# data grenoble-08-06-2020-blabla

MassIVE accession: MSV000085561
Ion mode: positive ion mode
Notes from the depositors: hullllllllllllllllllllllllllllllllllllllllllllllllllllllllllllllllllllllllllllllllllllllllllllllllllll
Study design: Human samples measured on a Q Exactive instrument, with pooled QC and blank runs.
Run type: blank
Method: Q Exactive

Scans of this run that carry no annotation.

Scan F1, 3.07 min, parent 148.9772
75.0265 : 0.393
84.9603 : 0.795
91.0578 : 0.511
93.0373 : 0.820
93.0704 : 0.750
107.0860 : 0.534
121.0285 : 1.000
121.1114 : 0.362
131.0493 : 0.427
139.0296 : 0.659

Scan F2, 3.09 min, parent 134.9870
55.9352 : 0.166
72.9378 : 0.064
78.9976 : 0.115
90.9482 : 0.060
97.0081 : 1.000
106.9922 : 0.059
125.0027 : 0.291
125.9612 : 0.059

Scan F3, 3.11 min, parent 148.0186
68.9405 : 0.398
84.9604 : 0.451
92.0502 : 0.762
93.8888 : 0.434
120.0561 : 0.464
130.0290 : 1.000

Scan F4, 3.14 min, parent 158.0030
55.9352 : 0.087
78.9976 : 0.085
97.0080 : 0.411
106.9922 : 0.232
111.9685 : 0.044
125.0027 : 1.000
128.9509 : 0.045
146.9614 : 0.062
153.9555 : 0.033

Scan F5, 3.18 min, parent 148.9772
73.0475 : 0.436
84.9605 : 0.982
91.0583 : 1.000
93.0370 : 0.610
93.0702 : 0.714
105.9118 : 0.406
105.9634 : 0.418
121.0289 : 0.671
121.0658 : 0.481
121.9669 : 0.532
139.0291 : 0.834

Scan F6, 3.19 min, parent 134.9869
55.9352 : 0.177
72.9378 : 0.074
78.9976 : 0.126
90.9481 : 0.066
97.0080 : 1.000
106.9924 : 0.055
125.0026 : 0.280
125.9610 : 0.060

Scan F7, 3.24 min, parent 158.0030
55.9352 : 0.095
78.9976 : 0.092
97.0081 : 0.410
106.9923 : 0.225
111.9685 : 0.033
125.0027 : 1.000
128.9509 : 0.047
146.9614 : 0.062
153.9560 : 0.040

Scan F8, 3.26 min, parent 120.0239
60.9872 : 0.046
73.9380 : 0.050
74.0607 : 0.081
78.9976 : 0.129
84.9601 : 0.184
90.9485 : 0.047
97.0081 : 0.618
120.0237 : 1.000

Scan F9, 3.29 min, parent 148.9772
73.0474 : 0.294
84.9601 : 1.000
91.0578 : 0.876
139.0291 : 0.479
148.9775 : 0.317

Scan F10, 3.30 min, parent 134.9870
55.9352 : 0.175
72.9378 : 0.067
78.9976 : 0.120
90.9481 : 0.060
97.0080 : 1.000
106.9923 : 0.046
125.0026 : 0.301
125.9612 : 0.050

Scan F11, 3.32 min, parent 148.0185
51.9372 : 0.310
67.9701 : 1.000
92.0496 : 0.378
104.0129 : 0.417
109.9891 : 0.321
120.0442 : 0.450
130.0287 : 0.651

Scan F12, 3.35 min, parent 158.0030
55.9352 : 0.096
78.9976 : 0.097
97.0080 : 0.402
106.9922 : 0.224
111.9685 : 0.037
125.0026 : 1.000
128.9505 : 0.047
146.9611 : 0.063
153.9558 : 0.040

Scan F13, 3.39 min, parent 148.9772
69.0340 : 0.522
84.9602 : 1.000
90.9734 : 0.324
91.0578 : 0.913
93.0705 : 0.471
120.9296 : 0.325
121.0289 : 0.398
121.1017 : 0.378
128.9399 : 0.333
139.0294 : 0.464

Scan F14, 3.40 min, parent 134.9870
55.9352 : 0.172
72.9378 : 0.084
78.9976 : 0.120
90.9482 : 0.067
97.0081 : 1.000
106.9925 : 0.051
125.0027 : 0.301
125.9611 : 0.053

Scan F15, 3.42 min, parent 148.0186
68.8854 : 0.606
79.0292 : 0.387
126.9578 : 0.445
129.8701 : 0.452
130.0291 : 1.000
138.0343 : 0.556

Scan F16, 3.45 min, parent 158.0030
55.9352 : 0.101
78.9976 : 0.091
97.0080 : 0.402
106.9923 : 0.238
111.9685 : 0.038
125.0027 : 1.000
128.9508 : 0.047
129.9790 : 0.033
146.9613 : 0.070
153.9556 : 0.034

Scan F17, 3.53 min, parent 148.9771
75.0270 : 0.287
83.0552 : 0.250
84.9603 : 1.000
91.0582 : 0.439
93.0372 : 0.255
93.0706 : 0.420
102.9385 : 0.353
121.0284 : 0.273
139.0296 : 0.342
148.9771 : 0.266

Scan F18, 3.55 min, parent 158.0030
53.0394 : 0.032
55.9352 : 0.121
78.9977 : 0.095
97.0081 : 0.395
106.9923 : 0.212
111.9686 : 0.046
125.0027 : 1.000
128.9508 : 0.060
129.9792 : 0.031
135.9452 : 0.033
146.9613 : 0.065
153.9554 : 0.044

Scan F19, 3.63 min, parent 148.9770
52.9559 : 0.267
75.0265 : 0.388
84.9602 : 1.000
91.0580 : 0.481
93.0700 : 0.401
121.0283 : 0.468

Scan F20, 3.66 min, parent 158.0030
53.0395 : 0.041
55.9352 : 0.093
72.9378 : 0.031
78.9977 : 0.089
97.0081 : 0.381
106.9923 : 0.250
111.9689 : 0.036
125.0027 : 1.000
128.9507 : 0.059
135.9452 : 0.037
146.9612 : 0.086
153.9561 : 0.048

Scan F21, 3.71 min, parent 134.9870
55.9352 : 0.158
72.9379 : 0.075
78.9977 : 0.118
90.9482 : 0.060
97.0081 : 1.000
106.9922 : 0.054
125.0026 : 0.267
125.9613 : 0.057

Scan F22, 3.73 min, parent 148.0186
60.8926 : 0.320
63.9844 : 0.314
67.9710 : 0.908
120.0444 : 0.586
126.0577 : 0.318
130.0286 : 1.000
138.0339 : 0.536

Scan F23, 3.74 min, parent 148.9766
75.0269 : 0.322
79.0552 : 0.334
84.9603 : 1.000
91.0583 : 0.314
93.0708 : 0.300
121.0286 : 0.476
131.0498 : 0.355
139.0301 : 0.326

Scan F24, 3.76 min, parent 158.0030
53.0394 : 0.044
55.9353 : 0.098
70.9424 : 0.030
78.9977 : 0.088
97.0081 : 0.408
106.9923 : 0.238
111.9687 : 0.048
112.0762 : 0.039
125.0027 : 1.000
128.9506 : 0.060
135.9452 : 0.035
146.9615 : 0.075
153.9558 : 0.050

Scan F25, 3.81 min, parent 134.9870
55.9352 : 0.174
60.9872 : 0.031
72.9378 : 0.077
78.9977 : 0.120
90.9482 : 0.074
97.0080 : 1.000
106.9923 : 0.044
107.9507 : 0.031
125.0026 : 0.283
125.9611 : 0.052

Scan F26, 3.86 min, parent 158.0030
53.0394 : 0.046
55.9352 : 0.125
70.9426 : 0.039
78.9976 : 0.089
97.0080 : 0.426
106.9923 : 0.238
111.9687 : 0.039
112.0758 : 0.032
125.0027 : 1.000
128.9509 : 0.065
129.9790 : 0.033
146.9612 : 0.092
153.9556 : 0.047

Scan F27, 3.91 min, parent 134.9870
55.9352 : 0.180
72.9378 : 0.084
78.9976 : 0.118
90.9482 : 0.070
97.0080 : 1.000
106.9921 : 0.049
125.0026 : 0.278
125.9611 : 0.060

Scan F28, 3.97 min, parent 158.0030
53.0393 : 0.042
55.9352 : 0.119
70.9427 : 0.046
72.9376 : 0.041
78.9976 : 0.096
97.0081 : 0.363
106.9923 : 0.228
111.9685 : 0.054
125.0027 : 1.000
128.9509 : 0.064
129.9789 : 0.037
146.9612 : 0.105
153.9559 : 0.049

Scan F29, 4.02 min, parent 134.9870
55.9352 : 0.194
72.9378 : 0.084
78.9976 : 0.107
90.9482 : 0.076
97.0081 : 1.000
106.9923 : 0.053
107.9508 : 0.030
125.0027 : 0.255
125.9611 : 0.064

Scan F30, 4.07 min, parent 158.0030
53.0394 : 0.049
55.9352 : 0.129
70.9424 : 0.036
72.9377 : 0.031
78.9976 : 0.085
95.0494 : 0.032
97.0081 : 0.405
106.9923 : 0.241
111.9687 : 0.068
112.0762 : 0.034
125.0027 : 1.000
125.9611 : 0.031
128.9509 : 0.070
129.9790 : 0.044
135.9452 : 0.051
141.0005 : 0.031
146.9615 : 0.091
153.9557 : 0.059

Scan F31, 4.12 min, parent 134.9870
55.9352 : 0.189
72.9378 : 0.087
78.9976 : 0.122
90.9482 : 0.061
97.0081 : 1.000
106.9921 : 0.050
107.9507 : 0.030
125.0026 : 0.311
125.9612 : 0.063

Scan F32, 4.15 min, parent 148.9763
69.0343 : 0.351
73.0475 : 0.561
84.9603 : 1.000
91.0578 : 0.956
93.0374 : 0.354
93.0702 : 0.326
121.0282 : 0.479

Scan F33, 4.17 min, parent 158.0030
53.0394 : 0.052
55.9352 : 0.154
70.9423 : 0.044
72.9376 : 0.043
78.9977 : 0.090
95.0496 : 0.049
95.0861 : 0.037
97.0080 : 0.389
106.9922 : 0.205
111.9684 : 0.048
112.0759 : 0.043
125.0026 : 1.000
128.9509 : 0.084
135.9452 : 0.031
146.9612 : 0.099
153.9558 : 0.058

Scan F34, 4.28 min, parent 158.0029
53.0395 : 0.081
55.9352 : 0.153
70.9425 : 0.043
72.9378 : 0.035
78.9977 : 0.112
88.9688 : 0.036
90.9482 : 0.040
95.0496 : 0.045
95.0861 : 0.033
97.0081 : 0.430
106.9922 : 0.228
111.9686 : 0.084
112.0760 : 0.044
125.0027 : 1.000
125.9614 : 0.036
128.9509 : 0.094
129.9792 : 0.047
135.9451 : 0.042
141.0007 : 0.043
146.9612 : 0.120
153.9555 : 0.068

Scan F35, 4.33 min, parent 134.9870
55.9352 : 0.204
72.9378 : 0.085
78.9976 : 0.117
90.9482 : 0.078
97.0081 : 1.000
106.9923 : 0.054
107.9508 : 0.032
108.9588 : 0.036
125.0027 : 0.270
125.9611 : 0.078

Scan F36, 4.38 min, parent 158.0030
53.0394 : 0.059
55.9352 : 0.159
72.9377 : 0.047
78.9976 : 0.084
95.0496 : 0.041
95.0861 : 0.031
97.0081 : 0.388
106.9923 : 0.259
111.9683 : 0.063
112.0757 : 0.074
125.0027 : 1.000
125.9613 : 0.031
128.9508 : 0.089
129.9789 : 0.046
135.9454 : 0.047
141.0001 : 0.044
146.9614 : 0.138
153.9557 : 0.068

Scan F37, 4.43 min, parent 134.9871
55.9352 : 0.181
72.9379 : 0.081
78.9976 : 0.114
90.9482 : 0.073
97.0081 : 1.000
106.9921 : 0.050
107.9507 : 0.035
108.9584 : 0.032
125.0027 : 0.282
125.9611 : 0.082

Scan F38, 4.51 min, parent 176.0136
55.9352 : 0.047
78.9976 : 0.073
97.0081 : 0.304
106.9923 : 0.285
125.0027 : 1.000
128.9509 : 0.061
146.9613 : 0.074
153.9558 : 0.032
158.0028 : 0.195
176.0134 : 0.186

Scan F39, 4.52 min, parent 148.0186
77.0753 : 0.365
84.0811 : 0.360
92.0500 : 0.465
94.0332 : 0.324
94.9885 : 0.380
97.0080 : 0.903
120.0445 : 0.421
120.0814 : 0.355
130.0284 : 0.597
148.0188 : 1.000

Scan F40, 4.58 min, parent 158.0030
55.9353 : 0.043
78.9977 : 0.138
97.0081 : 0.401
106.9923 : 0.292
125.0027 : 1.000
